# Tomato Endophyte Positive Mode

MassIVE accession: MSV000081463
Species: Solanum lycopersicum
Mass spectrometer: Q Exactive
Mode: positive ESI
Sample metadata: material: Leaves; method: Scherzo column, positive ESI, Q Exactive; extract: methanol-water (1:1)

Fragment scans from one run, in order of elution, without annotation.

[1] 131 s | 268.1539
Mass | INTENSITY
136.0618 | 1000
206.1176 | 243
268.1528 | 62
250.1436 | 38
151.0585 | 36
177.0784 | 28
150.0549 | 17
85.0285 | 11
121.0647 | 10

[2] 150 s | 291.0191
Mass | INTENSITY
103.0240 | 1000
157.0346 | 966
229.0193 | 725
131.0189 | 635
173.0295 | 627
121.0345 | 448
201.0243 | 421
147.0137 | 352
273.0091 | 315
129.0396 | 286
175.0450 | 254
291.0196 | 203
147.0501 | 199
185.0293 | 183
219.0351 | 171
149.0295 | 169
193.0189 | 168
183.0137 | 134
175.0088 | 128
211.0087 | 101
155.0187 | 93
85.0134 | 84
227.0040 | 79
203.0400 | 69
113.0081 | 65
254.9989 | 63
247.0294 | 57
167.0186 | 56
245.0145 | 50
208.9959 | 44
139.0237 | 36
191.0404 | 33
77.0086 | 30
193.0012 | 30
159.0503 | 29
174.9919 | 29

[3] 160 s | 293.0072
Mass | INTENSITY
149.0389 | 1000
195.0079 | 635
176.9974 | 521
149.0024 | 474
123.0232 | 422
175.0175 | 235
147.0231 | 216
137.0388 | 159
200.9975 | 150
247.0032 | 149
204.9921 | 132
105.0217 | 66
228.9927 | 51
159.0321 | 50
275.0023 | 46
231.0175 | 43
105.0130 | 33
179.0133 | 30
97.0077 | 27
186.9821 | 26
161.0023 | 24
133.0165 | 24
147.0435 | 20
131.0280 | 16
250.9977 | 16
232.9885 | 15
133.0075 | 13
131.0372 | 12
151.1120 | 12
132.9581 | 12
95.0494 | 12
187.0272 | 11
177.0425 | 11
194.9249 | 10
132.0655 | 10

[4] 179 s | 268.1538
Mass | INTENSITY
136.0618 | 1000
206.1176 | 100
84.0808 | 43
268.1519 | 43
250.1435 | 31
85.0284 | 12
164.0703 | 11

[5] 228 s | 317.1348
Mass | INTENSITY
317.1366 | 1000
84.0446 | 438
264.0868 | 426
130.0499 | 400
138.0548 | 344
206.0813 | 319
221.0921 | 208
188.0921 | 173
176.0709 | 172
204.0661 | 144
140.0706 | 135
281.1122 | 117
178.0863 | 106
259.0787 | 106
217.1187 | 102
200.0919 | 88
252.0869 | 84
101.0711 | 76
85.0285 | 68
135.0441 | 65
125.0599 | 63
227.0717 | 59
249.0629 | 57
152.0708 | 57
148.0757 | 55
97.0646 | 52
249.0869 | 50
168.0659 | 33
224.0921 | 30
218.0820 | 30
102.0552 | 30
222.0766 | 30
194.0813 | 29
142.0868 | 28
111.0442 | 28
153.0547 | 24

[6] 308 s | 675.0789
Mass | INTENSITY
375.0273 | 1000
357.0165 | 797
282.9791 | 342
300.9892 | 166
449.0644 | 107
264.9689 | 92
149.0123 | 88
201.0074 | 81
565.0219 | 64
296.9952 | 62
161.0129 | 60
339.0051 | 46
182.9969 | 42
143.0019 | 41
217.0390 | 38
162.9914 | 36
240.9686 | 35
98.9752 | 29
144.9807 | 29
167.0231 | 27
134.9967 | 18
246.9577 | 17
191.0227 | 17
224.9743 | 17
116.9863 | 16
320.9949 | 16
219.0177 | 15
398.0432 | 14
242.9849 | 13
198.9594 | 11
84.9601 | 11
131.0014 | 11
173.0125 | 10

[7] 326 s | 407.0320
Mass | INTENSITY
145.0347 | 1000
213.0609 | 422
195.0503 | 319
185.0660 | 299
117.0397 | 266
257.0506 | 259
163.0453 | 254
239.0400 | 248
119.0189 | 247
189.0245 | 188
135.0502 | 163
211.0453 | 145
301.0396 | 130
229.0558 | 128
201.0610 | 105
389.0206 | 104
187.0452 | 103
159.0504 | 103
283.0298 | 100
215.0167 | 91
157.0711 | 90
371.0097 | 89
171.0502 | 89
127.0240 | 88
215.0403 | 77
137.0296 | 76
175.0815 | 75
171.0141 | 59
207.0355 | 55
227.0407 | 52
255.0350 | 48
183.0504 | 48
241.0203 | 47
327.0195 | 42
103.0243 | 42
273.0461 | 41

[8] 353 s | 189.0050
Mass | INTENSITY
111.0021 | 1000
98.0125 | 468
120.0074 | 402
101.9968 | 286
177.0072 | 275
156.9972 | 186
89.0073 | 184
134.0049 | 150
143.0102 | 142
161.0120 | 129
162.9914 | 101
133.0172 | 93
158.9964 | 90
87.0078 | 81
144.9971 | 77
107.0179 | 73
184.9760 | 65
144.0075 | 64
166.0028 | 55
115.0069 | 48
124.9993 | 46
129.0188 | 44
165.0222 | 42
132.0073 | 40
74.9757 | 39
160.9760 | 38
143.0012 | 34
119.0182 | 31
147.9917 | 31
112.9996 | 31
85.0285 | 28
83.0493 | 27
167.9999 | 23
135.9913 | 22
144.9805 | 21
154.0025 | 19

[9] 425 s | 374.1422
Mass | INTENSITY
212.0894 | 1000
374.1424 | 934
166.0839 | 624
150.0891 | 21
203.0526 | 15

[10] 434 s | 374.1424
Mass | INTENSITY
212.0896 | 1000
374.1426 | 858
166.0840 | 613
150.0891 | 21
84.0809 | 10

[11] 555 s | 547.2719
Mass | INTENSITY
547.2726 | 1000
160.0427 | 890
106.0651 | 629
114.0372 | 413
245.0588 | 157
333.0901 | 106
87.0263 | 63
201.0659 | 53
263.0692 | 46
173.0712 | 45
174.0579 | 41
385.2212 | 39
189.0692 | 39
128.0528 | 38
146.0600 | 38
259.0708 | 34
163.0863 | 34
91.0541 | 33
191.0823 | 32
79.0544 | 31
213.0658 | 29
118.0652 | 28
199.0538 | 28
396.1226 | 24
324.1369 | 23
307.1096 | 23
217.0640 | 22
208.1086 | 20
142.0323 | 18
70.0655 | 17
381.1581 | 16
75.0266 | 16
156.0481 | 15
185.0707 | 14
279.1130 | 13
289.1004 | 13

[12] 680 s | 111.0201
Mass | INTENSITY
88.0043 | 1000
97.0095 | 625
87.0041 | 51
106.0148 | 33
83.0493 | 27
89.0019 | 26
93.0698 | 24
78.9989 | 19
102.9563 | 17
98.9613 | 14
98.0068 | 13
100.0117 | 10

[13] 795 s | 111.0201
Mass | INTENSITY
88.0043 | 1000
97.0095 | 634
87.0041 | 68
106.0147 | 35
93.0699 | 35
89.0018 | 27
83.0492 | 21
102.9563 | 17
100.0105 | 15
98.0069 | 14
98.9612 | 14
78.9990 | 13
91.0541 | 13
70.0655 | 13
72.9374 | 11
99.0137 | 11
90.9477 | 10

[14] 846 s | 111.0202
Mass | INTENSITY
88.0043 | 1000
97.0096 | 704
87.0041 | 111
93.0699 | 78
106.0148 | 41
70.0655 | 39
91.0542 | 38
83.0493 | 32
89.0018 | 26
83.0854 | 26
95.0492 | 19
78.9990 | 16
83.0605 | 16
96.0092 | 16
90.9478 | 14
79.0545 | 14
102.9564 | 14
98.0074 | 13

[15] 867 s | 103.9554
Mass | INTENSITY
86.0964 | 1000
87.0442 | 809
103.9553 | 120
87.0996 | 109
86.0599 | 106

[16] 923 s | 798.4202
Mass | INTENSITY
178.1227 | 1000
119.0492 | 222
91.0542 | 104

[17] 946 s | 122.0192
Mass | INTENSITY
122.0192 | 1000
79.0180 | 569
97.0076 | 382
88.0232 | 355
70.0128 | 84
80.9314 | 56
116.9660 | 54
78.9973 | 48
99.0032 | 45
98.9417 | 38
120.0234 | 23
105.0697 | 20
97.0284 | 19
116.9524 | 16
94.0651 | 14
104.0085 | 14
93.0698 | 11
107.0729 | 7
74.9755 | 6
95.0490 | 6
85.0180 | 6

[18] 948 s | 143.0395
Mass | INTENSITY
120.0236 | 1000
97.0076 | 444
79.0180 | 82
78.9972 | 61
102.0130 | 54
88.0232 | 51
84.9598 | 27
138.0341 | 27
125.0233 | 21
97.0282 | 17
118.9676 | 14
137.9710 | 12
120.9810 | 12
102.9704 | 10

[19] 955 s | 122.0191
Mass | INTENSITY
122.0192 | 1000
97.0076 | 404
79.0180 | 161
88.0232 | 100
116.9661 | 64
80.9314 | 62
99.0033 | 47
78.9972 | 46
98.9418 | 37
120.0235 | 24
70.0128 | 20
116.9524 | 14
104.0086 | 13
105.0700 | 13
94.0651 | 13
93.0698 | 9
95.0491 | 8
91.0542 | 6
100.0243 | 6

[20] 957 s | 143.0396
Mass | INTENSITY
120.0236 | 1000
97.0076 | 423
78.9972 | 54
102.0131 | 53
125.0233 | 38
84.9597 | 38
79.0181 | 28
138.0340 | 24
88.0231 | 19
97.0282 | 18
118.9675 | 18
119.9615 | 17
102.9702 | 16
116.9718 | 15
120.9808 | 14
137.9715 | 13
